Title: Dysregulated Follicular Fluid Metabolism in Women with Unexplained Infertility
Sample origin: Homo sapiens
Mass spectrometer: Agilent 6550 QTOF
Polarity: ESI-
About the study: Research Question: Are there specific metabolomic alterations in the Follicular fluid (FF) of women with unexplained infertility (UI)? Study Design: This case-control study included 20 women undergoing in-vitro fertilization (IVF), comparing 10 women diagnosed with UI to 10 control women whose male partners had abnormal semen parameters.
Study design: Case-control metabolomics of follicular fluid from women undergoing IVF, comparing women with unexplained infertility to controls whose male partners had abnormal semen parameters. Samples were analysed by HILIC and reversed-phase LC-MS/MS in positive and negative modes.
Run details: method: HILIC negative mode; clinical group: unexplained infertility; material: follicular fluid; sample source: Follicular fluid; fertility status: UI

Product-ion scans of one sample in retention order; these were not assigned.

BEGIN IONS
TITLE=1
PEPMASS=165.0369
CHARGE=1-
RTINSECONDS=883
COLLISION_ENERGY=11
100.0111 29
101.0194 17
101.0484 10
119.0178 12
138.9287 19
147.0238 16
165.0341 100
END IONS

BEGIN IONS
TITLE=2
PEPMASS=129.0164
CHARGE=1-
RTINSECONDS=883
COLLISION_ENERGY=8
120.0536 43
129.0199 100
END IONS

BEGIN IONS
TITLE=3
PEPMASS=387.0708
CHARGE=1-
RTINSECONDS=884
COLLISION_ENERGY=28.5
103.0013 4
129.0168 22
147.0140 7
147.0271 8
151.0346 4
159.0270 9
177.0287 4
191.0154 30
192.0202 3
195.0464 100
END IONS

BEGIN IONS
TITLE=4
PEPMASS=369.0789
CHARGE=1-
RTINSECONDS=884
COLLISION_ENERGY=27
129.0158 66
143.0121 43
165.0353 100
167.8637 41
191.0289 51
195.0424 29
201.0466 18
203.0335 18
208.9068 67
221.0424 53
224.9478 17
251.0060 18
293.0578 20
369.0784 90
END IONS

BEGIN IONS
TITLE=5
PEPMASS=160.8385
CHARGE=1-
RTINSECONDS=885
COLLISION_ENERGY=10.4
113.8406 3
118.0226 47
129.0152 16
131.0253 21
135.9936 13
145.0014 23
160.8376 100
END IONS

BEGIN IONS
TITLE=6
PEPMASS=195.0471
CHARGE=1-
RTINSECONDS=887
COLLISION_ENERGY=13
100.0041 8
101.0215 21
102.0200 16
129.0157 100
159.0127 15
159.0326 12
160.8374 20
162.8324 16
195.0446 94
END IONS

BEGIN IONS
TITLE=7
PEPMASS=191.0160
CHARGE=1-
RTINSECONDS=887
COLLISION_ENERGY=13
129.0107 100
158.8481 19
159.0238 24
177.0033 9
END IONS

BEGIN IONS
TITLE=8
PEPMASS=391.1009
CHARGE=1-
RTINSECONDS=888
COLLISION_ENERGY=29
129.0167 53
130.0179 5
159.0255 6
195.0459 100
196.0493 11
END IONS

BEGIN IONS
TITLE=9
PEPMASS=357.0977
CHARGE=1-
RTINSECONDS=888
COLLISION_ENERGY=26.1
101.0195 76
113.0194 53
117.0506 38
119.0310 54
129.0131 50
134.0353 44
141.0169 48
159.0161 32
163.0404 72
167.9940 29
177.0264 26
204.8014 49
223.1174 29
357.0990 100
END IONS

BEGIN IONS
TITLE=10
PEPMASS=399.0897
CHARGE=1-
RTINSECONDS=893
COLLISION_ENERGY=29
101.0013 32
113.0226 16
115.0186 21
129.0143 58
141.0340 13
143.0120 19
159.0339 11
175.0401 11
185.0229 15
195.0461 100
196.0135 11
203.0338 50
221.0421 53
399.0871 99
END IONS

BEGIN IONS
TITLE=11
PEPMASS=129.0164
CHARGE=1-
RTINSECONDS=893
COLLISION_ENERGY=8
129.0377 100
END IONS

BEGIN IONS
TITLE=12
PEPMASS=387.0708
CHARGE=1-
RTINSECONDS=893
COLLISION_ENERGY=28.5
102.9986 4
129.0164 29
147.0273 13
159.0291 3
191.0159 44
192.0222 3
195.0473 100
359.6736 4
END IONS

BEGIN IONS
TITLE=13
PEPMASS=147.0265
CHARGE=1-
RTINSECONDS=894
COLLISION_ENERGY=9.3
147.0090 52
147.0259 100
END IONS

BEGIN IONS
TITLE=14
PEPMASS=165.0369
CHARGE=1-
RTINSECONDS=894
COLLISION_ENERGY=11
124.0055 34
129.0200 16
139.0247 10
165.0384 100
END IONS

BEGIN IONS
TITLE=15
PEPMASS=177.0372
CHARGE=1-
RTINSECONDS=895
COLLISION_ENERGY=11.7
115.0362 57
117.0166 75
129.0161 100
156.9275 61
END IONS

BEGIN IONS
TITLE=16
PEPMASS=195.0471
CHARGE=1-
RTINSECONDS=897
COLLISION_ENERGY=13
101.0304 6
114.0154 15
129.0154 91
159.0238 19
160.8388 87
161.8331 18
162.8355 27
177.0077 10
177.0365 34
195.0489 100
END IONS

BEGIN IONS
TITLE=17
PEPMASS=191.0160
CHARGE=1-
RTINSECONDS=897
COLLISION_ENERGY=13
129.0169 100
131.0130 34
158.8438 25
END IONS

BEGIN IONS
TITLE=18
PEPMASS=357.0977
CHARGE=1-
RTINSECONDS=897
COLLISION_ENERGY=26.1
100.0111 38
101.0223 100
113.0067 51
113.0192 73
119.0001 38
119.0289 45
129.0118 70
132.0234 33
141.0163 72
168.9780 50
205.0330 29
221.0527 44
270.0318 34
357.1006 100
END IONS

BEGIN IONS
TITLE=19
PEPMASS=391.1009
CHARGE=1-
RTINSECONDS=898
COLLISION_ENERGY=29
129.0158 30
159.0231 4
177.0356 5
195.0473 100
196.0497 9
220.0451 4
221.0435 4
END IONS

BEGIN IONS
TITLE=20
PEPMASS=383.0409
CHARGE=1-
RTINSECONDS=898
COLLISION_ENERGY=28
103.0001 13
129.0157 14
146.9927 4
147.0270 59
170.9732 5
177.0315 5
178.0524 3
191.0147 100
192.0193 8
195.0470 29
END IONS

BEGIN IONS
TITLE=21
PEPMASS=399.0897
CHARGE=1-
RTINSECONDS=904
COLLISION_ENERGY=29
111.0033 14
129.0160 71
142.9934 17
143.0132 26
157.0280 32
177.0335 17
185.0246 24
195.0476 88
196.0377 15
203.0322 41
204.0347 13
221.0423 51
381.0746 12
399.0854 100
END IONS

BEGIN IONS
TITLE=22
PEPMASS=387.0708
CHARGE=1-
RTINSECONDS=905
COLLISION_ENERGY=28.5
101.0211 11
103.0006 10
109.0731 5
129.0161 42
147.0239 18
159.0261 6
177.0358 5
191.0159 43
195.0460 100
196.0509 8
END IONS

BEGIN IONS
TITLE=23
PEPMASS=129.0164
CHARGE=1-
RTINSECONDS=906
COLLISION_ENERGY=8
129.0515 100
END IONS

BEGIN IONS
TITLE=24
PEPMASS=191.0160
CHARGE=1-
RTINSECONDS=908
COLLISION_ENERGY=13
103.0037 100
129.0120 34
147.0183 23
END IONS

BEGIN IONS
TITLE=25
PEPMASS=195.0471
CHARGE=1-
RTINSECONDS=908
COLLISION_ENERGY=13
100.0111 9
111.0082 12
128.9981 12
129.0155 48
130.0185 12
160.8369 100
161.1251 5
161.1913 4
162.8349 82
195.0488 49
END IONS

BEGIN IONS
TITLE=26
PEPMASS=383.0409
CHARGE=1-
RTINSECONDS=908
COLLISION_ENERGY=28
102.9990 11
110.9947 7
129.0148 4
147.0261 61
148.0288 8
190.9813 4
191.0150 100
192.0215 4
193.0201 6
195.0459 14
END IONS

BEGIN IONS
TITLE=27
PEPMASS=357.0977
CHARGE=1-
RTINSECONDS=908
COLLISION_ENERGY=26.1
101.0219 79
102.0216 51
112.0094 25
113.0212 53
116.0722 30
119.0102 58
119.0214 29
127.8677 23
144.8657 22
151.0382 22
159.0286 40
179.0498 25
321.0690 28
357.0998 100
END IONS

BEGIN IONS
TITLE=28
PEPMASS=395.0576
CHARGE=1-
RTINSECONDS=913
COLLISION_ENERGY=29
111.0060 29
115.0213 14
129.0160 86
143.0134 17
157.0279 12
159.0248 13
175.0335 15
185.0220 14
195.0494 35
203.0319 39
220.0449 25
221.0425 54
337.0920 16
395.0580 100
END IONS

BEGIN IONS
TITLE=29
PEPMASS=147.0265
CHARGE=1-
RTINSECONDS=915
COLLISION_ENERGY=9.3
147.0260 100
END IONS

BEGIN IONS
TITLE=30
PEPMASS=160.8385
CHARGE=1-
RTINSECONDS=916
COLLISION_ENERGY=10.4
118.0275 36
160.8389 100
END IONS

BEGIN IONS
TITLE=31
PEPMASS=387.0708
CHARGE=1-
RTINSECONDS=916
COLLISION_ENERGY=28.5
102.9999 8
105.0169 7
129.0162 60
130.9893 7
141.0101 5
147.0264 56
159.0218 8
191.0150 85
192.0201 10
195.0470 100
196.0502 11
197.0515 6
211.0574 5
217.0131 8
END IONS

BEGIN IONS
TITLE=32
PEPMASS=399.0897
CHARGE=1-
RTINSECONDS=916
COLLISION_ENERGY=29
100.9989 13
115.0168 14
129.0134 24
130.0185 14
135.0288 8
142.9840 9
143.0136 13
175.0390 11
195.0469 67
196.0520 11
203.0317 27
221.0421 50
381.0810 8
399.0887 100
END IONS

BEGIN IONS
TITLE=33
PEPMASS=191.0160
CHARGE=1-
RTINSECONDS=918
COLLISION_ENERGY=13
103.0016 100
148.0328 100
158.8194 48
158.8398 41
END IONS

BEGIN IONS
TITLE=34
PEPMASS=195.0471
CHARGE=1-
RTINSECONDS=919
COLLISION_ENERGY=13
100.0076 25
113.0063 19
129.0149 27
130.0083 16
131.0331 6
141.0132 9
158.8350 12
158.9974 9
160.8145 54
160.8397 100
162.8347 76
195.0468 93
END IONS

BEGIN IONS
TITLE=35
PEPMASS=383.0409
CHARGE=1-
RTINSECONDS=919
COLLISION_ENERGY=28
102.9992 6
119.0138 3
147.0263 69
148.0286 8
159.0282 3
191.0155 100
192.0208 14
195.0458 14
282.9414 3
END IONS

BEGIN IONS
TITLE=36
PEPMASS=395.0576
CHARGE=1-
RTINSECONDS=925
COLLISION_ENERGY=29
101.0015 18
101.0200 15
129.0159 100
143.0148 20
155.0117 16
159.0247 24
175.0378 16
203.0361 26
221.0422 56
222.0433 14
274.0454 13
289.0598 15
321.2868 16
395.0583 54
END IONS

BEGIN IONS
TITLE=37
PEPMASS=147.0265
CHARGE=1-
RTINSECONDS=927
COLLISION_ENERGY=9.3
147.0219 100
END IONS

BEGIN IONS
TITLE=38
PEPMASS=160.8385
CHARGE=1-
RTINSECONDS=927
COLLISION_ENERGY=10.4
119.0110 24
160.8383 100
END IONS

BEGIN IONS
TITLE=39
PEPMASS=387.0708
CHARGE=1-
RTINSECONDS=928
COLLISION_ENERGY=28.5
101.0210 5
103.0014 8
105.0061 6
111.0237 6
129.0166 25
147.0266 17
147.0426 7
172.1839 6
177.0376 6
190.9995 12
191.0157 41
192.0145 7
195.0460 100
284.0378 5
END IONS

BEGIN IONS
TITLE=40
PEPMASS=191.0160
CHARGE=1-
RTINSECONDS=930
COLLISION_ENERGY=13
103.0000 100
158.8316 42
191.0128 72
END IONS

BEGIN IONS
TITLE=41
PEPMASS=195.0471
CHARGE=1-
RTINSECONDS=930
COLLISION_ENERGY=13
100.0121 5
129.0142 22
130.0198 7
151.0347 5
160.8383 100
161.8376 7
162.8355 63
163.8370 5
177.0239 5
178.0398 6
195.0450 34
END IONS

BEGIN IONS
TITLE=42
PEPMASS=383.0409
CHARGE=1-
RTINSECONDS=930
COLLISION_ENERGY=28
103.0001 20
129.0163 6
147.0265 74
149.0212 4
160.8384 6
190.9663 6
191.0153 100
192.0218 8
END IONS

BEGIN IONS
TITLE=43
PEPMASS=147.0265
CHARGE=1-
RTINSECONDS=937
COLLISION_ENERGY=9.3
102.9682 100
102.9822 90
147.0240 92
END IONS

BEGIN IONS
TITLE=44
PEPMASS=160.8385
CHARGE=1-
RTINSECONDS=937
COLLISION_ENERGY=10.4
107.3526 5
160.8397 100
END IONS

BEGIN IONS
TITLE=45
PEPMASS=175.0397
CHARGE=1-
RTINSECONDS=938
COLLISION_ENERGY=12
101.0024 18
104.9954 4
116.9980 8
117.0354 10
119.0145 21
120.0138 8
132.9893 6
133.0202 8
134.9884 10
138.9270 13
145.0316 9
145.9986 9
146.0287 5
175.0402 100
END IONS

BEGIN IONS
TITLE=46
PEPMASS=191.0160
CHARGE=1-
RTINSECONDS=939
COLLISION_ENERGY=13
129.0160 62
132.9812 40
150.8802 100
175.0430 30
END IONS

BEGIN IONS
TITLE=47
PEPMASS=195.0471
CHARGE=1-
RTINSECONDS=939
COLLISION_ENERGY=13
129.0119 10
160.8107 7
160.8381 100
162.8338 73
177.0289 5
178.0513 9
195.0472 21
END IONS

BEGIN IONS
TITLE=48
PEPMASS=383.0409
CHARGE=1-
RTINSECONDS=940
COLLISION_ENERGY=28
102.9993 13
129.0156 11
147.0275 51
162.8399 4
191.0146 100
192.0216 7
195.0441 5
END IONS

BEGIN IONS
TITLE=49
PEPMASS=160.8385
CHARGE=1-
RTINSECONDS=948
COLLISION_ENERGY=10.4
160.8383 100
END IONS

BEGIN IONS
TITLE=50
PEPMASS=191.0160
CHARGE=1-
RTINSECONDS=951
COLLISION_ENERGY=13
101.0060 61
103.0030 21
129.0178 100
136.9210 42
147.0222 33
148.0304 15
159.0018 73
191.0180 27
END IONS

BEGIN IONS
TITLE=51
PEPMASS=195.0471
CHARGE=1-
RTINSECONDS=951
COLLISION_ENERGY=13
129.0158 7
130.0199 10
141.0137 4
160.8027 5
160.8382 100
162.8197 14
162.8352 33
164.8100 3
177.0338 6
195.0464 51
END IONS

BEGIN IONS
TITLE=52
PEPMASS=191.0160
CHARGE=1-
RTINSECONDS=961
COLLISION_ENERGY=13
101.0200 46
103.0012 100
113.0211 21
158.8399 23
END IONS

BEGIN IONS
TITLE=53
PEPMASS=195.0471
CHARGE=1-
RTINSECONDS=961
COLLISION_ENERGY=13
112.0103 17
129.0148 34
130.0202 10
158.8399 11
160.0003 5
160.8125 14
160.8382 100
161.1388 5
161.8065 4
161.8375 4
162.8348 56
END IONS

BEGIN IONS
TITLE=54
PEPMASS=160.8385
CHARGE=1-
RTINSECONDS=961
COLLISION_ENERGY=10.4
118.0210 43
160.8386 100
END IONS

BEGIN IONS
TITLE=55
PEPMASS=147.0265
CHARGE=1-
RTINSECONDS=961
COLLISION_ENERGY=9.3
143.6218 100
END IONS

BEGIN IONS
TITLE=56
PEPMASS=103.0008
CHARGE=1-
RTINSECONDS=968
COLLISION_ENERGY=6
102.9996 100
END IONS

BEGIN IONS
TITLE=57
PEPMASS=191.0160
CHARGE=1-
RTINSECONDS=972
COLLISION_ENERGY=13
103.0002 100
126.9821 5
129.0239 17
148.0282 5
149.0297 5
158.8422 8
END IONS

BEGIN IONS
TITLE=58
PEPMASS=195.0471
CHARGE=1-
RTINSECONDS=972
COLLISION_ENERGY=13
100.0041 4
102.9998 6
129.0161 15
134.9681 4
160.8385 100
162.8359 44
178.8656 4
195.0483 29
END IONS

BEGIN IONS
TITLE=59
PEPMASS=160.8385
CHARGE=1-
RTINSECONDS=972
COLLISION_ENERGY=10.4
160.8362 100
END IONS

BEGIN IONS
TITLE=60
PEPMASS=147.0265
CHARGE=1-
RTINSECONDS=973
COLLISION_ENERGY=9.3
147.0258 100
END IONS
